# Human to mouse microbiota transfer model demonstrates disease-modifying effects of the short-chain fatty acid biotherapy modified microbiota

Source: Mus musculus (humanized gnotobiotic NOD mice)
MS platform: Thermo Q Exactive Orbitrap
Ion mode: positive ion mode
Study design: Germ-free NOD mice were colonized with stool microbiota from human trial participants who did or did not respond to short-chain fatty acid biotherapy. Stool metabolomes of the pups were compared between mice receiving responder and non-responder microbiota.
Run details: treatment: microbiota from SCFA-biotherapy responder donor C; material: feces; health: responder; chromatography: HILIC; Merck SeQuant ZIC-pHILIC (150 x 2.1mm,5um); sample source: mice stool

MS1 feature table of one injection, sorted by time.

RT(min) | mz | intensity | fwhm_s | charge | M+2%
5.35 | 310.2745 | 1.7e6 | 38 | - | -
5.35 | 228.1598 | 1.7e6 | 23 | - | -
5.35 | 392.1343 | 9.3e5 | 20 | - | -
5.35 | 302.1598 | 9.1e5 | 28 | - | -
5.36 | 338.1232 | 2.1e6 | 29 | - | -
5.36 | 308.1492 | 2.0e6 | 26 | - | -
5.36 | 265.0975 | 1.7e6 | 28 | - | -
5.36 | 198.1131 | 1.5e6 | 77 | - | -
5.36 | 472.3510 | 1.2e6 | 59 | - | -
5.36 | 258.0806 | 1.1e6 | 56 | - | -
5.36 | 315.1556 | 1.0e6 | 83 | - | -
5.38 | 223.1697 | 3.2e6 | 38 | - | -
5.38 | 264.1234 | 2.1e6 | 43 | - | -
5.38 | 254.1838 | 1.5e6 | 21 | - | -
5.38 | 373.1415 | 1.1e6 | 16 | - | -
5.38 | 367.1869 | 9.5e5 | 8 | - | -
5.39 | 235.1698 | 5.0e6 | 45 | 1 | -
5.39 | 417.1696 | 1.1e6 | 4 | - | -
5.42 | 377.2669 | 2.1e6 | 27 | - | -
5.42 | 309.1442 | 1.4e6 | 79 | - | -
5.42 | 314.1591 | 9.0e5 | 15 | - | -
5.44 | 271.1907 | 2.8e6 | 39 | - | -
5.44 | 294.1326 | 1.8e6 | 81 | - | -
5.44 | 293.1135 | 1.4e6 | 72 | - | -
5.44 | 437.3420 | 1.4e6 | 58 | - | -
5.44 | 291.1809 | 9.3e5 | 16 | - | -
5.46 | 456.3561 | 2.1e6 | 64 | - | -
5.46 | 247.1737 | 9.6e5 | 26 | - | -
5.47 | 508.4009 | 2.8e6 | 66 | - | -
5.47 | 104.0707 | 1.5e6 | 88 | - | -
5.49 | 228.0693 | 1.2e6 | 46 | - | -
5.50 | 325.1545 | 1.8e6 | 52 | - | -
5.50 | 284.1256 | 1.3e6 | 57 | - | -
5.50 | 241.1802 | 9.5e5 | 17 | - | -
5.52 | 271.1294 | 2.0e6 | 24 | - | -
5.52 | 226.1191 | 1.9e6 | 34 | - | -
5.52 | 492.4067 | 1.2e6 | 69 | - | -
5.53 | 258.1341 | 2.9e6 | 77 | - | -
5.53 | 216.1235 | 2.3e6 | 58 | - | -
5.53 | 301.1767 | 1.1e6 | 36 | - | -
5.53 | 498.3952 | 9.7e5 | 41 | - | -
5.55 | 492.3758 | 1.9e6 | 68 | - | -
5.55 | 201.0763 | 1.4e6 | 73 | - | -
5.55 | 251.1264 | 1.0e6 | 69 | - | -
5.55 | 116.0708 | 1.0e6 | 156 | - | -
5.55 | 209.1543 | 9.8e5 | 61 | - | -
5.56 | 476.4108 | 1.7e6 | 28 | - | -
5.56 | 637.5601 | 9.9e5 | 71 | - | -
5.58 | 459.3827 | 3.1e6 | 67 | - | -
5.58 | 311.1835 | 1.3e6 | 42 | - | -
5.58 | 346.1491 | 1.0e6 | 6 | - | -
5.59 | 471.3476 | 3.0e6 | 65 | - | -
5.59 | 440.3611 | 2.4e6 | 43 | - | -
5.61 | 225.1237 | 4.0e6 | 83 | - | -
5.61 | 424.3661 | 1.6e6 | 61 | - | -
5.61 | 482.3997 | 1.1e6 | 49 | - | -
5.61 | 288.1221 | 9.9e5 | 10 | - | -
5.64 | 257.0814 | 3.0e6 | 55 | - | -
5.64 | 460.3867 | 1.2e6 | 41 | - | -
5.64 | 220.0898 | 1.1e6 | 67 | - | -
5.67 | 304.1392 | 1.2e6 | 64 | - | -
5.67 | 232.0974 | 1.1e6 | 20 | - | -
5.68 | 325.0918 | 1.3e6 | 69 | - | -
5.74 | 144.0659 | 9.9e5 | 70 | - | -
5.74 | 299.1255 | 9.5e5 | 16 | - | -
5.74 | 268.1300 | 9.3e5 | 26 | - | -
5.76 | 509.4041 | 1.2e6 | 61 | - | -
5.76 | 277.1187 | 1.1e6 | 55 | - | -
5.77 | 203.1394 | 2.7e6 | 59 | - | -
5.77 | 367.1508 | 1.2e6 | 10 | - | -
5.77 | 274.0792 | 1.2e6 | 43 | - | -
5.77 | 378.1549 | 9.2e5 | 25 | - | -
5.79 | 475.3782 | 2.1e6 | 63 | - | -
5.79 | 141.1137 | 1.4e6 | 107 | - | -
5.79 | 338.1737 | 9.2e5 | 16 | - | -
5.79 | 176.0922 | 9.1e5 | 49 | - | -
5.80 | 273.0867 | 1.4e6 | 50 | - | -
5.80 | 369.1665 | 1.1e6 | 11 | - | -
5.80 | 281.1138 | 1.0e6 | 25 | - | -
5.82 | 122.0683 | 1.6e6 | 85 | - | -
5.82 | 246.0976 | 1.2e6 | 19 | - | -
5.82 | 271.1122 | 9.3e5 | 6 | - | -
5.83 | 267.1343 | 2.1e6 | 84 | - | -
5.83 | 421.3466 | 1.1e6 | 66 | - | -
5.83 | 177.0552 | 9.6e5 | 11 | - | -
5.83 | 286.1418 | 9.5e5 | 45 | - | -
5.85 | 323.1242 | 1.0e6 | 39 | - | -
5.87 | 234.1341 | 1.1e6 | 26 | - | -
5.88 | 224.1034 | 4.9e6 | 72 | - | -
5.88 | 186.0766 | 3.6e6 | 64 | - | -
5.88 | 407.1829 | 1.0e6 | 9 | - | -
5.90 | 262.1653 | 2.5e6 | 41 | - | -
5.90 | 312.1439 | 1.6e6 | 54 | - | -
5.90 | 282.0970 | 1.6e6 | 77 | - | -
5.91 | 296.1128 | 2.6e6 | 86 | - | -
5.91 | 204.1236 | 1.4e6 | 77 | - | -
5.91 | 355.1504 | 1.0e6 | 33 | - | -
5.91 | 118.0864 | 9.0e5 | 109 | - | -
5.93 | 130.0865 | 1.7e6 | 56 | - | -
5.93 | 264.0869 | 1.1e6 | 83 | - | -
5.94 | 281.1500 | 2.0e6 | 63 | - | -
5.94 | 326.1230 | 1.6e6 | 88 | - | -
5.94 | 256.1299 | 1.5e6 | 72 | - | -
5.94 | 333.1442 | 9.3e5 | 40 | - | -
5.96 | 351.1683 | 1.1e6 | 25 | - | -
5.96 | 335.1253 | 1.1e6 | 20 | - | -
5.97 | 252.0870 | 2.0e6 | 93 | - | -
5.97 | 314.1232 | 1.6e6 | 71 | - | -
5.99 | 253.0711 | 4.9e6 | 90 | - | -
5.99 | 224.0922 | 2.0e6 | 63 | - | -
5.99 | 356.1335 | 1.1e6 | 16 | - | -
5.99 | 383.1527 | 1.1e6 | 27 | - | -
5.99 | 168.0659 | 1.0e6 | 82 | - | -
6.00 | 196.0974 | 2.6e6 | 73 | - | -
6.00 | 190.1079 | 1.8e6 | 54 | - | -
6.00 | 298.1281 | 1.7e6 | 85 | - | -
6.00 | 270.1338 | 1.7e6 | 82 | - | -
6.00 | 300.1438 | 1.4e6 | 75 | - | -
6.00 | 192.1388 | 1.2e6 | 102 | - | -
6.00 | 192.0872 | 9.5e5 | 53 | - | -
6.02 | 242.1139 | 1.3e6 | 47 | - | -
6.03 | 242.1026 | 2.1e6 | 95 | - | -
6.03 | 229.1184 | 1.5e6 | 99 | - | -
6.05 | 192.0690 | 1.0e6 | 61 | - | -
6.06 | 283.1418 | 3.1e6 | 57 | - | -
6.06 | 286.1285 | 1.6e6 | 84 | - | -
6.06 | 186.1130 | 1.1e6 | 71 | - | -
6.06 | 166.0867 | 1.0e6 | 74 | - | -
6.08 | 365.1444 | 1.7e6 | 52 | - | -
6.08 | 276.0874 | 1.2e6 | 84 | - | -
6.08 | 144.1022 | 1.0e6 | 31 | - | -
6.08 | 313.1392 | 9.2e5 | 27 | - | -
6.09 | 266.1024 | 3.1e6 | 86 | - | -
6.09 | 259.1292 | 1.0e6 | 55 | - | -
6.09 | 239.1029 | 1.0e6 | 68 | - | -
6.11 | 283.1081 | 1.2e6 | 53 | - | -
6.12 | 248.0923 | 3.1e6 | 75 | - | -
6.12 | 198.0767 | 1.7e6 | 90 | - | -
6.12 | 301.1191 | 1.2e6 | 16 | - | -
6.12 | 223.1082 | 1.2e6 | 30 | - | -
6.14 | 210.0767 | 2.2e6 | 36 | - | -
6.14 | 208.0974 | 1.3e6 | 83 | - | -
6.14 | 165.0550 | 1.1e6 | 78 | - | -
6.14 | 273.1452 | 1.0e6 | 79 | - | -
6.15 | 284.1118 | 2.1e6 | 55 | - | -
6.15 | 231.1343 | 2.1e6 | 71 | - | -
6.15 | 262.1075 | 1.9e6 | 48 | - | -
6.15 | 260.1135 | 1.7e6 | 62 | - | -
6.15 | 340.1383 | 1.7e6 | 38 | - | -
6.15 | 218.0928 | 1.5e6 | 52 | - | -
6.15 | 174.0766 | 1.5e6 | 97 | - | -
6.15 | 194.0819 | 1.5e6 | 77 | - | -
6.15 | 304.1183 | 1.0e6 | 89 | - | -
6.15 | 138.0553 | 9.1e5 | 65 | - | -
6.17 | 310.0911 | 1.8e6 | 49 | - | -
6.17 | 152.0710 | 1.2e6 | 76 | - | -
6.18 | 289.1112 | 3.9e6 | 80 | - | -
6.18 | 241.1180 | 1.7e6 | 60 | - | -
6.18 | 251.1029 | 1.5e6 | 47 | - | -
6.18 | 197.0927 | 1.4e6 | 97 | - | -
6.18 | 258.0976 | 1.3e6 | 31 | - | -
6.18 | 262.1293 | 1.2e6 | 62 | - | -
6.20 | 127.0390 | 5.1e6 | 81 | - | -
6.20 | 308.1124 | 1.8e6 | 90 | - | -
6.20 | 170.1009 | 1.2e6 | 103 | - | -
6.20 | 274.1289 | 1.2e6 | 78 | - | -
6.20 | 181.0500 | 1.0e6 | 73 | - | -
6.20 | 257.1137 | 9.2e5 | 68 | - | -
6.21 | 235.1082 | 5.1e6 | 78 | - | -
6.21 | 281.0920 | 2.9e6 | 44 | - | -
6.21 | 133.0763 | 2.0e6 | 48 | - | -
6.21 | 202.1079 | 1.9e6 | 63 | - | -
6.21 | 225.0763 | 1.8e6 | 79 | - | -
6.21 | 146.0603 | 1.1e6 | 57 | - | -
6.21 | 329.1346 | 9.3e5 | 21 | - | -
6.23 | 312.1079 | 5.0e6 | 112 | - | -
6.23 | 342.1537 | 2.3e6 | 41 | - | -
6.23 | 285.1576 | 1.8e6 | 52 | - | -
6.23 | 285.0760 | 1.7e6 | 59 | - | -
6.23 | 232.1185 | 1.5e6 | 74 | - | -
6.23 | 224.1286 | 1.3e6 | 86 | - | -
6.23 | 154.0866 | 1.1e6 | 59 | - | -
6.23 | 207.0659 | 9.1e5 | 67 | - | -
6.24 | 253.1185 | 1.4e6 | 63 | - | -
6.24 | 217.0642 | 1.0e6 | 69 | - | -
6.26 | 294.0972 | 3.0e6 | 94 | - | -
6.27 | 270.0976 | 3.1e6 | 108 | - | -
6.27 | 408.1654 | 2.6e6 | 80 | - | -
6.27 | 189.0696 | 1.0e6 | 73 | - | -
6.29 | 268.1179 | 2.5e6 | 98 | - | -
6.29 | 235.0607 | 1.7e6 | 33 | - | -
6.31 | 294.0671 | 3.8e6 | 48 | - | -
6.31 | 309.0376 | 2.2e6 | 38 | - | -
6.31 | 563.1379 | 2.1e6 | 29 | 1 | -
6.31 | 334.0897 | 1.6e6 | 40 | - | -
6.35 | 183.1134 | 2.0e6 | 68 | - | -
6.35 | 156.0658 | 1.7e6 | 81 | - | -
6.35 | 213.0984 | 1.0e6 | 65 | - | -
6.37 | 151.0968 | 2.6e6 | 75 | - | -
6.37 | 168.1235 | 1.1e6 | 81 | - | -
